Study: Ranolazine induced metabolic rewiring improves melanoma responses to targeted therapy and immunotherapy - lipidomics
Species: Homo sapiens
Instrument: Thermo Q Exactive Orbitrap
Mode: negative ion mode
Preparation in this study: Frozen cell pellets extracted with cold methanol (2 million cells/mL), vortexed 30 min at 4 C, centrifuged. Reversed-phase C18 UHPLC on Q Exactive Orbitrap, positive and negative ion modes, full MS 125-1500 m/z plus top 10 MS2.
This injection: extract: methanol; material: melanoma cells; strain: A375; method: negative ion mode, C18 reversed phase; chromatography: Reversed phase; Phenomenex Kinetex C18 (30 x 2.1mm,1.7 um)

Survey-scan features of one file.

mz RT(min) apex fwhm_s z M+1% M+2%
169.0609 0.73 1.6e4 16 - - -
152.0707 0.73 1.6e4 19 - - -
417.0764 0.73 1.6e4 5 - - -
221.1291 0.73 1.5e4 3 - - -
261.1351 0.73 1.5e4 21 - - -
180.0771 0.73 1.5e4 16 - - -
210.1244 0.73 1.5e4 30 - - -
191.0820 0.73 1.3e4 6 - - -
154.0976 0.73 1.3e4 5 - - -
347.0405 0.73 1.3e4 27 - - -
254.9589 0.73 1.2e4 13 - - -
235.1197 0.73 1.2e4 14 - - -
177.0773 0.73 1.2e4 10 - - -
171.1130 0.73 1.1e4 5 - - -
188.1286 0.73 1.0e4 3 - - -
419.2317 0.73 1.0e4 3 - - -
196.0973 0.73 7.8e3 2 - - -
156.8938 0.73 3.4e4 36 - - -
287.9942 0.73 2.7e4 2 - - -
416.2747 0.73 2.1e4 5 - - -
228.1603 0.73 1.2e4 16 - - -
303.1450 0.73 9.7e3 3 - - -
200.9031 0.73 9.6e3 4 - - -
416.2626 0.74 4.1e4 6 - - -
228.1685 0.74 1.2e4 5 - - -
147.0189 0.74 9.5e3 2 - - -
418.0458 0.75 4.9e4 6 1 27 -
179.0706 0.75 1.9e4 111 - - -
214.9055 0.75 1.6e4 26 - - -
361.2423 0.75 1.4e4 8 - - -
346.0563 0.75 2.7e4 29 - - -
220.9957 0.75 2.5e4 90 - - -
237.9739 0.75 2.3e4 10 - - -
231.0872 0.75 2.2e4 18 - - -
331.1760 0.75 1.6e4 5 - - -
183.0657 0.75 1.4e4 16 - - -
316.2130 0.75 1.4e4 60 - - -
253.1443 0.75 1.3e4 5 - - -
168.0769 0.75 1.1e4 6 - - -
389.1827 0.75 1.1e4 4 - - -
243.1965 0.75 1.1e4 12 - - -
174.9917 0.76 3.2e4 42 - - -
127.0500 0.76 1.5e4 19 - - -
206.9056 0.76 1.1e4 16 - - -
176.9493 0.76 8.4e3 3 - - -
417.1178 0.76 9.3e4 15 - - -
149.0598 0.76 1.4e4 21 - - -
314.1976 0.76 1.2e4 4 - - -
242.1843 0.76 1.1e4 3 - - -
144.1101 0.76 1.1e4 81 - - -
237.1495 0.76 1.1e4 8 - - -
239.0920 0.76 9.2e3 5 - - -
251.0924 0.77 8.5e4 14 1 19 -
159.9746 0.77 5.9e4 18 - - -
416.9194 0.77 3.4e4 9 - - -
613.3747 0.77 1.7e4 8 - - -
358.8697 0.77 1.5e4 9 - - -
373.1300 0.77 1.5e4 19 - - -
142.9430 0.77 1.5e4 19 - - -
198.9049 0.77 1.4e4 10 - - -
165.0548 0.77 1.2e4 2 - - -
282.2448 0.77 9.5e3 5 - - -
455.1115 0.78 1.6e5 12 1 27 -
715.2762 0.78 4.4e4 7 1 46 -
421.1674 0.78 2.9e4 13 - - -
202.9027 0.78 2.0e4 22 - - -
205.1089 0.78 1.9e4 21 - - -
474.0731 0.78 1.8e4 14 - - -
313.1665 0.78 1.3e4 14 - - -
333.1557 0.78 1.3e4 3 - - -
154.0499 0.78 1.3e4 37 - - -
200.1366 0.78 9.5e3 5 - - -
343.1754 0.78 8.3e3 3 - - -
158.9381 0.78 1.1e5 21 - - -
483.0567 0.78 1.1e5 9 - - -
167.0817 0.78 4.0e4 39 - - -
202.0257 0.78 3.5e4 90 - - -
176.0821 0.78 3.4e4 22 - - -
165.0660 0.78 2.6e4 17 - - -
195.1133 0.78 2.6e4 37 - - -
179.0818 0.78 2.1e4 19 - - -
535.0980 0.78 2.0e4 10 - - -
176.9595 0.78 2.0e4 44 - - -
132.9222 0.78 1.9e4 18 - - -
165.1024 0.78 1.4e4 16 - - -
186.1210 0.78 1.3e4 22 - - -
131.0603 0.78 1.2e4 9 - - -
186.1129 0.78 1.2e4 60 - - -
211.9187 0.78 1.2e4 3 - - -
139.0390 0.78 1.2e4 59 - - -
263.1514 0.78 1.0e4 8 - - -
283.1554 0.78 9.8e3 7 - - -
420.1299 0.79 1.4e5 14 1 22 -
135.8936 0.79 6.5e4 26 - - -
213.9079 0.79 5.8e4 31 - - -
212.9100 0.79 3.6e4 26 - - -
390.1317 0.79 3.5e4 9 - - -
482.0604 0.79 2.3e4 10 - - -
295.9116 0.79 1.8e4 30 - - -
189.0773 0.79 1.6e4 17 - - -
221.1292 0.79 1.6e4 15 - - -
285.1347 0.79 1.4e4 4 - - -
192.9808 0.79 1.4e4 28 - - -
236.9482 0.79 1.3e4 12 - - -
242.0797 0.79 1.1e4 6 - - -
232.1090 0.79 1.1e4 4 - - -
329.1970 0.79 1.1e4 3 - - -
226.1197 0.79 1.0e4 3 - - -
344.2444 0.79 9.3e3 5 - - -
156.9800 0.80 3.0e4 16 - - -
208.9498 0.80 2.9e4 71 - - -
148.0505 0.80 2.7e4 19 - - -
141.0658 0.80 1.9e4 30 - - -
723.2632 0.80 1.6e4 8 - - -
473.0557 0.80 1.6e4 10 - - -
175.9617 0.80 1.5e4 65 - - -
219.0070 0.80 1.5e4 83 - - -
139.0501 0.80 1.4e4 22 - - -
188.1286 0.80 1.3e4 8 - - -
154.0975 0.80 1.3e4 12 - - -
235.1336 0.80 1.1e4 7 - - -
238.9746 0.80 1.1e4 5 - - -
127.0865 0.80 4.8e4 35 - - -
484.0578 0.80 3.5e4 8 - - -
197.0926 0.80 3.2e4 20 - - -
417.3890 0.80 3.1e4 8 - - -
248.1405 0.80 2.8e4 7 - - -
229.0253 0.80 2.6e4 124 - - -
126.0548 0.80 2.1e4 33 - - -
182.0928 0.80 1.9e4 24 - - -
220.1088 0.80 1.9e4 13 - - -
150.8885 0.80 1.8e4 22 - - -
224.1402 0.80 1.8e4 11 - - -
216.1238 0.80 1.6e4 31 - - -
131.0351 0.80 1.6e4 4 - - -
293.1759 0.80 1.6e4 12 - - -
158.0895 0.80 1.6e4 95 - - -
136.0504 0.80 1.5e4 23 - - -
250.1197 0.80 1.5e4 23 - - -
196.1086 0.80 1.4e4 13 - - -
175.0615 0.80 1.3e4 7 - - -
192.0771 0.80 1.3e4 20 - - -
257.1506 0.80 1.2e4 14 - - -
199.1082 0.80 1.0e4 7 - - -
232.9752 0.80 9.9e3 4 - - -
199.1745 0.80 9.8e3 4 - - -
241.1194 0.80 9.3e3 2 - - -
178.0978 0.81 8.4e4 37 - - -
534.0941 0.81 7.3e4 13 - - -
439.1360 0.81 3.8e4 7 - - -
145.0495 0.81 2.7e4 18 - - -
192.1136 0.81 2.6e4 15 - - -
132.0555 0.81 2.3e4 31 - - -
134.0348 0.81 1.9e4 19 - - -
195.9051 0.81 1.9e4 15 - - -
172.0971 0.81 1.9e4 30 - - -
459.0624 0.81 1.8e4 4 - - -
197.1290 0.81 1.7e4 18 - - -
212.8490 0.81 1.6e4 16 - - -
301.9063 0.81 1.4e4 23 - - -
236.1041 0.81 1.3e4 11 - - -
161.0710 0.81 1.3e4 9 - - -
185.0924 0.81 1.2e4 15 - - -
284.1618 0.81 1.2e4 6 - - -
144.0736 0.81 1.2e4 23 - - -
385.1871 0.81 1.1e4 6 - - -
329.1253 0.81 9.3e3 4 - - -
270.1461 0.81 8.6e3 3 - - -
395.1183 0.81 8.3e3 3 - - -
134.8957 0.81 8.1e3 6 - - -
136.8905 0.82 1.5e5 11 - - -
194.9052 0.82 8.6e4 27 - - -
400.1414 0.82 5.8e4 10 1 28 -
240.9683 0.82 2.1e4 76 - - -
285.9325 0.82 2.0e4 15 - - -
377.9142 0.82 1.6e4 13 - - -
380.9349 0.82 1.0e4 3 - - -
417.3981 0.82 3.0e4 5 - - -
209.1290 0.82 2.4e4 16 - - -
221.9577 0.82 1.6e4 26 - - -
389.1826 0.82 1.5e4 7 - - -
210.8482 0.82 9.3e3 5 - - -
219.1246 0.82 9.0e3 7 - - -
168.1022 0.83 1.7e4 58 - - -
191.0931 0.83 1.4e4 6 - - -
399.9812 0.83 1.3e4 8 - - -
221.0668 0.83 1.1e4 34 - - -
417.0687 0.84 2.3e4 2 - - -
336.8879 0.84 1.9e4 17 - - -
174.0665 0.84 1.4e4 31 - - -
127.0389 0.84 1.3e4 88 - - -
417.2509 0.84 4.2e4 11 - - -
177.9674 0.84 2.8e4 73 - - -
181.9465 0.84 2.6e4 32 - - -
456.8469 0.84 1.2e4 2 - - -
147.0665 0.84 8.5e3 2 - - -
144.0656 0.85 2.8e4 43 - - -
269.1509 0.85 2.4e4 35 - - -
141.0910 0.85 2.0e4 125 - - -
206.0929 0.85 1.9e4 12 - - -
